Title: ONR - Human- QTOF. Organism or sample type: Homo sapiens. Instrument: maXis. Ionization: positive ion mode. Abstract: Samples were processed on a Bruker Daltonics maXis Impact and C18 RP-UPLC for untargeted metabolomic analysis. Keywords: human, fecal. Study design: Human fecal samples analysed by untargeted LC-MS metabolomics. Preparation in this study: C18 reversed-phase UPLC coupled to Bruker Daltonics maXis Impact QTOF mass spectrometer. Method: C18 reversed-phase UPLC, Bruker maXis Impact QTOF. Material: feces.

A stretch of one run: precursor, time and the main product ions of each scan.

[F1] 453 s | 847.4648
masses = np.array([847.465, 845.513, 845.460, 844.501, 591.228])
heights = np.array([100.0, 6.4, 10.1, 4.4, 6.9])

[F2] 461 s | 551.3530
masses = np.array([551.355, 549.373, 549.336, 548.366, 533.344, 444.150, 435.239, 345.243, 339.252, 201.155])
heights = np.array([100.0, 14.8, 11.6, 7.3, 5.7, 5.6, 4.1, 5.3, 4.9, 4.2])

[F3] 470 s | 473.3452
masses = np.array([473.344, 345.236])
heights = np.array([100.0, 4.2])

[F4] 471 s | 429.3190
masses = np.array([429.316, 312.297, 311.296])
heights = np.array([100.0, 5.6, 10.0])

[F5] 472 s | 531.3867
masses = np.array([531.386, 529.348, 411.306, 201.112, 127.111])
heights = np.array([100.0, 8.7, 3.3, 3.0, 3.2])

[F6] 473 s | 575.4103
masses = np.array([575.413, 573.326, 283.261, 107.085])
heights = np.array([100.0, 6.3, 3.8, 3.1])

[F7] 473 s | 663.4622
masses = np.array([663.465, 661.415, 262.923, 191.106])
heights = np.array([100.0, 12.0, 3.9, 6.3])

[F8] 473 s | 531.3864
masses = np.array([531.385, 529.350, 283.265, 168.107, 64.979])
heights = np.array([100.0, 8.6, 2.4, 2.3, 2.6])

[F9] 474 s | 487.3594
masses = np.array([487.361, 471.305, 158.962, 123.042])
heights = np.array([100.0, 7.4, 3.5, 2.8])

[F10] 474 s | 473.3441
masses = np.array([473.344, 471.307, 200.949])
heights = np.array([100.0, 2.4, 2.3])

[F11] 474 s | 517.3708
masses = np.array([517.371, 515.366, 355.213, 343.221])
heights = np.array([100.0, 11.5, 3.6, 10.2])

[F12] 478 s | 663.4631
masses = np.array([663.466, 661.408, 660.419, 660.351, 507.326, 343.220, 323.153, 293.135, 193.123, 171.101, 135.116, 80.949])
heights = np.array([100.0, 7.2, 2.2, 2.2, 2.8, 3.5, 2.3, 2.7, 2.3, 3.5, 2.3, 2.3])

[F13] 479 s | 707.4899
masses = np.array([707.489, 705.459, 705.422, 689.436, 291.197, 275.196, 227.128, 193.124, 171.102])
heights = np.array([100.0, 10.3, 10.2, 3.2, 3.1, 4.5, 8.5, 4.1, 3.8])

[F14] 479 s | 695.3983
masses = np.array([695.398, 693.441, 693.390, 692.409, 509.304, 508.293, 507.298, 437.218, 343.219, 281.173, 275.203, 227.128, 211.093, 171.105])
heights = np.array([100.0, 22.3, 18.4, 9.1, 6.2, 9.1, 9.4, 8.1, 4.6, 6.2, 6.2, 11.7, 13.1, 5.6])

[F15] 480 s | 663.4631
masses = np.array([663.465, 661.415, 660.432, 419.250, 237.112, 227.127, 191.222])
heights = np.array([100.0, 10.5, 3.2, 3.4, 4.2, 2.9, 2.5])

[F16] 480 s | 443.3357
masses = np.array([443.334, 197.135, 175.112, 159.116, 133.103, 119.084, 97.102])
heights = np.array([100.0, 3.6, 3.4, 4.5, 3.3, 3.8, 3.9])

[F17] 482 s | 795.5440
masses = np.array([795.541, 793.520, 793.458, 792.453, 245.136])
heights = np.array([100.0, 7.5, 16.7, 4.9, 4.6])

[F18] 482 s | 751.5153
masses = np.array([751.518, 749.443, 445.230, 227.127, 216.920])
heights = np.array([100.0, 15.1, 3.8, 3.2, 2.8])

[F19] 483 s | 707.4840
masses = np.array([707.491, 705.461, 705.411, 704.431, 547.349, 197.116, 171.102])
heights = np.array([100.0, 8.0, 11.3, 4.2, 3.9, 3.4, 3.3])

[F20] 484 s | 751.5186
masses = np.array([751.519, 749.465, 749.417, 748.460, 227.128, 226.950])
heights = np.array([100.0, 16.7, 8.4, 3.6, 2.6, 2.6])

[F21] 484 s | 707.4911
masses = np.array([707.491, 705.487, 705.423, 704.450, 644.006, 471.244, 125.098])
heights = np.array([100.0, 5.6, 5.1, 4.3, 2.3, 2.2, 2.4])

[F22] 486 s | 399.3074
masses = np.array([399.308, 311.295, 157.013, 95.085])
heights = np.array([100.0, 14.5, 5.4, 4.3])

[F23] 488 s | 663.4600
masses = np.array([663.465, 661.406, 660.406, 505.312, 313.270, 311.295, 245.138, 227.133, 149.097, 125.097])
heights = np.array([100.0, 14.1, 4.8, 4.1, 4.3, 4.6, 9.4, 6.7, 5.3, 5.5])

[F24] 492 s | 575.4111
masses = np.array([575.411, 397.347, 291.225, 181.083, 164.011])
heights = np.array([100.0, 7.0, 7.2, 5.1, 7.7])

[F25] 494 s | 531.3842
masses = np.array([531.385, 529.351, 376.164, 375.182, 319.108, 247.132, 191.182, 133.100, 120.966])
heights = np.array([100.0, 12.6, 3.7, 5.0, 4.1, 4.1, 6.2, 3.5, 7.3])

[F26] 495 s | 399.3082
masses = np.array([399.307, 312.302, 311.293, 209.079, 159.965])
heights = np.array([100.0, 3.8, 16.4, 2.9, 2.7])

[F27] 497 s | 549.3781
masses = np.array([549.377, 547.361, 546.356, 510.284, 509.279, 432.237, 376.171, 375.172])
heights = np.array([95.4, 59.8, 15.1, 28.1, 100.0, 7.7, 9.0, 31.5])

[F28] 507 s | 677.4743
masses = np.array([677.479, 675.412, 674.462, 674.417, 218.083, 200.949, 171.098, 155.144])
heights = np.array([100.0, 19.8, 7.8, 5.5, 5.2, 7.9, 5.1, 5.5])

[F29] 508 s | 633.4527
masses = np.array([633.454, 631.418, 631.331, 630.399, 283.263, 179.108, 125.096])
heights = np.array([100.0, 21.0, 4.7, 6.0, 4.8, 3.6, 3.5])

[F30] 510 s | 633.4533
masses = np.array([633.454, 631.417, 630.387, 519.255])
heights = np.array([100.0, 23.9, 5.0, 6.0])

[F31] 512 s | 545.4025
masses = np.array([545.402, 543.338, 485.258])
heights = np.array([100.0, 3.6, 3.3])

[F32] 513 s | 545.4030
masses = np.array([545.402, 457.315, 383.297, 249.149, 187.146, 163.148])
heights = np.array([100.0, 2.9, 4.6, 3.0, 2.9, 2.9])

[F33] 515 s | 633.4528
masses = np.array([633.452, 631.415, 630.412, 515.302, 345.230, 333.166, 217.100])
heights = np.array([100.0, 15.6, 4.5, 3.6, 6.1, 4.1, 3.7])

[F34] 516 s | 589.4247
masses = np.array([589.428, 587.549, 587.381, 587.347, 586.377, 317.170])
heights = np.array([100.0, 56.2, 5.1, 4.1, 4.0, 11.4])

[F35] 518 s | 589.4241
masses = np.array([589.428, 587.546, 587.477, 587.403, 587.360, 586.379, 558.021, 447.274, 317.172, 123.038])
heights = np.array([99.4, 100.0, 5.6, 10.8, 12.1, 4.4, 6.1, 4.8, 13.0, 5.4])

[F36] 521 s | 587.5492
masses = np.array([587.548, 585.378, 558.008, 529.289, 317.179])
heights = np.array([100.0, 7.3, 8.9, 4.5, 9.0])

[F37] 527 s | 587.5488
masses = np.array([587.547, 585.378, 585.340, 584.387, 584.326, 558.025, 317.175, 207.097])
heights = np.array([100.0, 5.2, 4.0, 6.6, 4.8, 5.8, 6.9, 4.4])

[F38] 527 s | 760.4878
masses = np.array([760.487, 757.479, 333.202, 226.951])
heights = np.array([100.0, 6.2, 2.8, 4.8])

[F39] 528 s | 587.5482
masses = np.array([587.550, 585.397, 558.018, 397.335, 317.173])
heights = np.array([100.0, 6.9, 5.1, 3.7, 5.5])

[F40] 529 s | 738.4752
masses = np.array([738.472, 736.502, 736.427, 735.530, 735.460, 547.379, 308.091, 227.126, 123.081])
heights = np.array([100.0, 5.2, 2.0, 5.8, 10.2, 1.9, 2.4, 2.0, 2.0])

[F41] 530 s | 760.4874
masses = np.array([760.483, 758.483, 758.438, 757.456, 227.130, 125.096])
heights = np.array([100.0, 9.1, 7.4, 11.0, 11.0, 7.5])

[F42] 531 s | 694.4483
masses = np.array([694.447, 692.498, 692.439, 691.488, 691.441, 507.320, 311.294, 226.948, 218.919, 177.115, 133.086])
heights = np.array([100.0, 2.9, 2.0, 5.8, 5.0, 1.3, 1.1, 1.3, 1.3, 1.2, 1.1])

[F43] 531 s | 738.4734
masses = np.array([738.473, 736.526, 736.433, 735.522, 719.467, 672.440])
heights = np.array([80.3, 49.2, 7.8, 100.0, 4.9, 4.9])

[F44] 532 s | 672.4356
masses = np.array([672.433, 670.489, 669.421, 377.202, 200.951, 165.090, 133.085, 89.059])
heights = np.array([100.0, 0.9, 3.5, 0.9, 0.9, 1.0, 1.1, 1.8])

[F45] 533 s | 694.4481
masses = np.array([694.447, 692.500, 692.415, 691.495, 226.955, 133.086])
heights = np.array([100.0, 18.3, 2.8, 46.1, 1.9, 2.2])

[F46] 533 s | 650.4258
masses = np.array([650.422, 648.470, 648.375, 647.472, 647.412, 518.278, 421.198, 283.266, 133.085, 124.079, 89.060])
heights = np.array([100.0, 5.4, 0.9, 11.6, 2.8, 0.7, 0.7, 0.8, 1.2, 1.0, 1.6])

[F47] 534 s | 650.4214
masses = np.array([650.423, 648.474, 648.423, 647.468, 647.324, 646.899, 531.391, 177.113, 144.079, 133.086, 89.061])
heights = np.array([100.0, 12.6, 3.5, 23.9, 1.6, 0.8, 0.9, 0.8, 0.9, 1.6, 1.0])

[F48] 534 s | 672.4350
masses = np.array([672.435, 669.392])
heights = np.array([100.0, 2.0])

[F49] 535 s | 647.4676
masses = np.array([647.472, 645.432, 644.426, 577.413, 123.041, 83.082])
heights = np.array([100.0, 7.6, 3.4, 3.1, 5.9, 3.2])

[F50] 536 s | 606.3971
masses = np.array([606.395, 604.447, 603.444, 567.367, 401.297, 351.179, 343.222, 305.172, 295.151, 283.267, 211.093, 200.954, 177.111, 165.053, 133.084])
heights = np.array([100.0, 13.2, 31.8, 0.9, 1.2, 0.8, 0.9, 1.4, 0.9, 0.8, 1.0, 0.8, 1.3, 0.9, 1.1])

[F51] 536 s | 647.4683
masses = np.array([647.469, 645.432, 644.454, 589.356, 463.255, 359.222, 333.180])
heights = np.array([100.0, 19.7, 3.4, 5.9, 3.4, 4.1, 3.5])

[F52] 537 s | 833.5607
masses = np.array([833.558, 831.591, 831.532, 830.519, 447.274, 359.221, 301.214, 247.128, 197.081])
heights = np.array([100.0, 14.4, 18.5, 7.5, 4.8, 5.8, 5.1, 4.8, 5.8])

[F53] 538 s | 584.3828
masses = np.array([584.381, 582.367, 581.858, 581.434, 333.187, 315.158, 181.079, 133.087, 89.060, 85.099])
heights = np.array([100.0, 2.1, 0.8, 1.4, 0.8, 1.2, 0.9, 1.9, 2.1, 0.8])

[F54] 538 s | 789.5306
masses = np.array([789.535, 787.515, 787.463, 786.515, 786.468, 417.258, 155.103, 140.066, 69.068])
heights = np.array([100.0, 21.4, 12.1, 4.6, 4.5, 4.8, 4.5, 4.3, 5.0])

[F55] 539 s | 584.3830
masses = np.array([584.381, 582.419, 582.350, 581.405, 581.369, 569.394, 558.013, 541.289, 315.156, 237.113, 207.137, 177.112, 133.084, 125.095, 123.043])
heights = np.array([100.0, 1.8, 2.1, 2.2, 2.3, 1.1, 2.0, 1.5, 1.1, 1.4, 1.1, 2.4, 1.2, 1.0, 1.4])

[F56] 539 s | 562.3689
masses = np.array([562.369, 560.421, 559.518, 559.418, 559.124, 327.335, 311.311, 310.309, 309.330, 299.308, 291.194, 283.285, 282.280, 281.295, 261.143, 233.113, 181.081, 133.085])
heights = np.array([100.0, 11.6, 1.6, 24.6, 1.1, 2.4, 1.4, 7.1, 1.3, 1.6, 1.1, 2.0, 8.8, 1.4, 1.6, 1.2, 1.0, 1.5])

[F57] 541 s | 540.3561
masses = np.array([540.355, 538.375, 538.345, 538.295, 537.580, 537.344, 537.281, 355.067, 287.007, 285.009, 281.049, 267.995, 257.266, 223.060, 200.952, 193.084, 181.085, 64.980])
heights = np.array([100.0, 2.6, 1.9, 1.6, 1.4, 3.9, 2.1, 1.9, 1.4, 2.7, 1.4, 1.4, 2.0, 1.9, 1.8, 1.5, 1.5, 2.2])

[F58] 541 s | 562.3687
masses = np.array([562.369, 560.520, 560.419, 560.132, 559.514, 559.416, 559.132, 543.325, 327.338, 310.311, 309.322, 299.306, 283.281, 282.279, 281.291, 181.086])
heights = np.array([100.0, 1.6, 11.6, 16.1, 2.2, 31.4, 21.2, 1.6, 5.2, 13.5, 1.7, 3.6, 2.6, 20.8, 2.4, 1.9])

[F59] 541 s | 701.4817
masses = np.array([701.478, 699.447, 698.455, 401.222, 390.279, 333.167, 306.276])
heights = np.array([100.0, 7.8, 4.1, 2.7, 2.8, 2.7, 3.0])

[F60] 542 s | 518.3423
masses = np.array([518.342, 516.394, 515.393, 515.342, 281.051, 209.078, 133.088])
heights = np.array([100.0, 13.6, 35.7, 3.0, 1.8, 3.7, 1.8])
